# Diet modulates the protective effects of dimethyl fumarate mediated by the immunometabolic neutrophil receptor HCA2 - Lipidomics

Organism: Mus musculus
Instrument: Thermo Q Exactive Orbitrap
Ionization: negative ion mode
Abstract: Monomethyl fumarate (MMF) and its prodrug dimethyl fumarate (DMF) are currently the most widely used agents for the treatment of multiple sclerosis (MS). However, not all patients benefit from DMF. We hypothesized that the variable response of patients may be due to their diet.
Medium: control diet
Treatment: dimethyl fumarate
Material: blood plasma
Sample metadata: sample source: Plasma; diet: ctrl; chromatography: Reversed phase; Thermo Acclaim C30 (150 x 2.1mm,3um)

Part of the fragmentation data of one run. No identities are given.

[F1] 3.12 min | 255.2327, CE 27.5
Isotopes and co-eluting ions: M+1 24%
mz = 91.9765 255.2335
I(rel) = 0.6 100.0

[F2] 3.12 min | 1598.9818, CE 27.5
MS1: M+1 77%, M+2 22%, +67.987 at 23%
mz = 112.6947 112.9871 119.2930 128.6316 131.7166 132.6511 135.1234 255.2335 256.4090 285.3314 340.7982 393.5455 453.8612 480.3098 529.1118 682.4124 760.0793 1531.6486
I(rel) = 6.0 100.0 6.3 5.7 6.2 6.2 6.8 39.8 10.6 9.3 10.2 9.2 13.0 71.5 12.8 13.3 12.7 15.5

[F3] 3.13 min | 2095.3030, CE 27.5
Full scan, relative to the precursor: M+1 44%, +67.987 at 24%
mz = 173.9212 190.3765 213.1513 224.0684 228.5818 255.2334 256.2351 300.1604 465.9648 480.3096 481.3155 486.5205 545.1815 594.8661 975.9105 1857.7843
I(rel) = 5.0 5.4 6.3 9.3 5.2 63.1 7.3 7.0 6.9 100.0 12.3 7.2 7.2 6.3 7.4 8.1

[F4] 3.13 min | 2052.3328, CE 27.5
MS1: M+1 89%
mz = 142.0939 255.2331 281.2499 317.1461 480.3102 506.3254 679.0709 802.7281 1216.3033 1446.8416 1962.6528
I(rel) = 5.8 46.3 21.0 7.7 100.0 18.0 9.8 10.1 10.8 10.3 12.0

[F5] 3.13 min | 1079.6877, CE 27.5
mz = 89.0250 91.9742 127.9282 192.1812 245.7311 255.2330 376.3597 471.7901 480.3098 601.8646 606.6606 614.0164
I(rel) = 100.0 38.4 7.1 7.0 8.2 11.8 8.1 7.8 18.8 8.5 8.5 7.7

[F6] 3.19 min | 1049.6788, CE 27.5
mz = 91.9733 91.9797 122.9507 132.0027 185.1396 255.2330 326.1102 379.7972 480.3103
I(rel) = 87.6 31.9 20.3 16.9 20.7 92.0 24.1 21.4 100.0

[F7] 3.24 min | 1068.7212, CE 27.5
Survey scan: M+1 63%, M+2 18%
mz = 88.0539 91.9753 97.9398 142.0452 224.0706 255.2333 255.2582 288.2927 480.2524 480.3098 513.3701 541.3962
I(rel) = 3.5 37.8 3.8 4.0 17.7 100.0 8.1 97.1 2.8 98.6 96.6 5.1

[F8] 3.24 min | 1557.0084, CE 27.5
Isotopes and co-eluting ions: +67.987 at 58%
mz = 121.0967 128.6727 133.3671 143.1492 145.0506 216.2265 224.0697 255.2330 256.2371 264.8205 281.2493 282.2526 308.8340 363.4533 375.2075 480.3118 481.3132 506.3277 507.3278 570.7017 929.1735
I(rel) = 4.9 4.8 4.9 6.2 6.7 7.0 9.6 63.0 19.5 7.9 33.1 11.3 7.8 8.6 8.5 100.0 37.8 42.8 20.9 10.8 11.8

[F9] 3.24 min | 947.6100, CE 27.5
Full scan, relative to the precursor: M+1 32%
mz = 68.0633 91.9729 158.1492 196.0391 255.2335 398.4606 437.0865 452.2784 542.4039
I(rel) = 2.7 14.8 3.3 10.3 100.0 3.4 3.3 47.1 3.7

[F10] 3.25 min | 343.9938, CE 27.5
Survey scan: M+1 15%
mz = 88.0173 91.9748 103.9218 103.9810 177.1855 227.9862 256.0168 274.0269 289.8552 300.0050 343.9947
I(rel) = 11.6 24.2 23.5 10.7 10.9 21.2 39.9 18.6 12.2 100.0 65.0

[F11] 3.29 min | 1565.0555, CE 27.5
mz = 108.9262 137.1771 180.9747 187.6904 203.5473 218.7871 255.2359 419.3156 457.0235 645.9936 848.7208 867.5491 1221.9498 1533.0354
I(rel) = 33.8 41.1 48.0 48.1 47.1 48.4 58.7 64.6 60.2 83.6 80.7 100.0 84.8 84.3

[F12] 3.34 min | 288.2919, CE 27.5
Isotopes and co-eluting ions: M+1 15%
mz = 54.9201 67.0304 91.9755 288.2931
I(rel) = 3.5 3.5 13.3 100.0

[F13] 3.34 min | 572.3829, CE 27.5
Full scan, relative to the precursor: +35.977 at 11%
mz = 62.9558 85.0818 91.0063 91.9738 103.8951 134.8953 176.8509 193.8058 224.0703 287.2862 512.3622
I(rel) = 3.3 4.0 3.5 19.0 3.9 4.4 3.9 5.2 8.1 100.0 33.4

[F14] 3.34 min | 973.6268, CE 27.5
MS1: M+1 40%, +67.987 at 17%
mz = 91.9769 255.2334 281.2487 452.2808 478.2969
I(rel) = 65.7 100.0 52.3 48.7 31.9

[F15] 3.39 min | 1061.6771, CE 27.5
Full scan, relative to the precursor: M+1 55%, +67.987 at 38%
mz = 91.9765 151.8136 236.0671 255.2337 281.2484 290.1448 432.7149 434.0263 480.3092 504.8679 506.3256 737.7424 796.8972 811.1822
I(rel) = 50.1 19.9 25.5 77.4 94.9 22.6 22.9 26.3 84.6 24.4 100.0 23.1 24.5 23.9

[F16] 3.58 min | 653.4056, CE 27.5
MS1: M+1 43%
mz = 52.8997 63.0352 91.9781 107.0031 131.9586 135.0434 235.7318 257.1551 277.1806 648.8544 653.4091
I(rel) = 8.7 8.2 19.1 9.7 7.9 10.3 8.6 16.5 17.7 12.9 100.0

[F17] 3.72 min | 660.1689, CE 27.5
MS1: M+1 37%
mz = 83.9829 91.9741 91.9797 167.9496 175.0054 216.0187 327.8015 429.3561 511.1583 526.1820 570.1738 602.1629 620.9941
I(rel) = 7.3 13.8 7.7 7.9 8.5 8.3 9.8 10.1 22.7 14.6 32.4 100.0 10.5

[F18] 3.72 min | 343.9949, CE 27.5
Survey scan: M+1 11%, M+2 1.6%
mz = 91.9770 103.9217 104.9292 150.8324 158.9639 168.9486 227.9857 243.8435 256.0160 284.3299 300.0045 343.9959
I(rel) = 29.3 20.9 10.0 11.1 20.3 9.3 17.9 9.7 69.7 10.7 100.0 67.5

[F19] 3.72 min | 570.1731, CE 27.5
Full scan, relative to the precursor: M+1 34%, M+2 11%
mz = 91.9726 91.9784 478.7117 511.1572 526.1854
I(rel) = 82.9 89.7 45.6 83.0 100.0

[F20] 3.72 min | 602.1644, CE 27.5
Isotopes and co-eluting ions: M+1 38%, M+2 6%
mz = 82.0980 91.9771 99.0439 201.8565 364.1639 408.4746 420.5016
I(rel) = 39.4 100.0 31.5 45.4 42.2 40.1 47.8

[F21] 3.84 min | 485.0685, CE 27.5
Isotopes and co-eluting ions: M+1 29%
mz = 65.0973 91.9755 117.1284 288.9273 445.3079
I(rel) = 30.8 100.0 31.5 38.7 36.4

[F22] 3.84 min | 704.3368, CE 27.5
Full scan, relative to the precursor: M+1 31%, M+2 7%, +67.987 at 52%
mz = 78.9334 91.9767 112.9872 196.0456 264.8588
I(rel) = 23.3 100.0 81.8 24.4 23.6

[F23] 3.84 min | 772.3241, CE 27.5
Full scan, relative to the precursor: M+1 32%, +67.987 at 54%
mz = 67.8938 68.0464 80.0268 91.9724 91.9774 112.9871 113.0854 235.9840 298.9215 446.8518
I(rel) = 22.7 19.0 18.5 23.0 52.1 100.0 20.8 23.8 24.0 30.3

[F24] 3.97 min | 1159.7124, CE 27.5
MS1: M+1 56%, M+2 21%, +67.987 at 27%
mz = 91.9742 112.9871 283.2649 310.2829 508.3415 530.4354 971.3470
I(rel) = 10.7 100.0 17.0 2.0 16.4 2.2 2.4

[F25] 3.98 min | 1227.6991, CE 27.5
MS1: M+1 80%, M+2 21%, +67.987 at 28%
mz = 91.9729 91.9795 112.9872 233.2169 283.2654 415.5027 508.3424 879.1635 905.9765 1010.0318
I(rel) = 32.4 13.2 100.0 5.0 5.1 4.8 9.0 5.4 5.4 6.1

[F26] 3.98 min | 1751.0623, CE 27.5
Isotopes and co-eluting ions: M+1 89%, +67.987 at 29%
mz = 121.4356 130.1973 141.7592 157.5934 180.9743 240.4946 247.5320 259.7681 283.2646 388.5731 398.1765 420.0509 445.8293 508.3406 513.1616 551.4524 1217.5049 1331.8767 1455.9141
I(rel) = 22.7 22.7 28.8 28.4 27.0 30.2 35.3 31.0 57.7 34.9 33.3 41.6 37.7 100.0 43.9 45.4 46.1 44.8 49.7

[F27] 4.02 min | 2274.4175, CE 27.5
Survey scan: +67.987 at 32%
mz = 234.4013 283.2643 290.2350 326.5876 341.6728 508.3412 921.4094 1758.8973 1767.2136
I(rel) = 13.8 50.5 14.7 14.7 14.8 100.0 22.4 26.9 26.1

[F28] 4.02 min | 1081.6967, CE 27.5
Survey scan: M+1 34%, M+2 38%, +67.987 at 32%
mz = 80.1070 88.9320 91.9727 91.9788 189.8208 283.2654 508.3421 704.6837 785.5950
I(rel) = 9.4 10.5 38.8 25.7 11.6 70.5 100.0 11.9 12.0

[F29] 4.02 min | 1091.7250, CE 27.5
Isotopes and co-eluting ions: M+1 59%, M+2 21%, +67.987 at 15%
mz = 91.9778 224.0696 242.0802 283.2643 508.3409
I(rel) = 3.3 7.7 2.3 87.5 100.0

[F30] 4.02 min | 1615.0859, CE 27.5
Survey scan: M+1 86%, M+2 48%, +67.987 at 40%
mz = 224.0701 283.2644 508.3412
I(rel) = 4.9 70.3 100.0
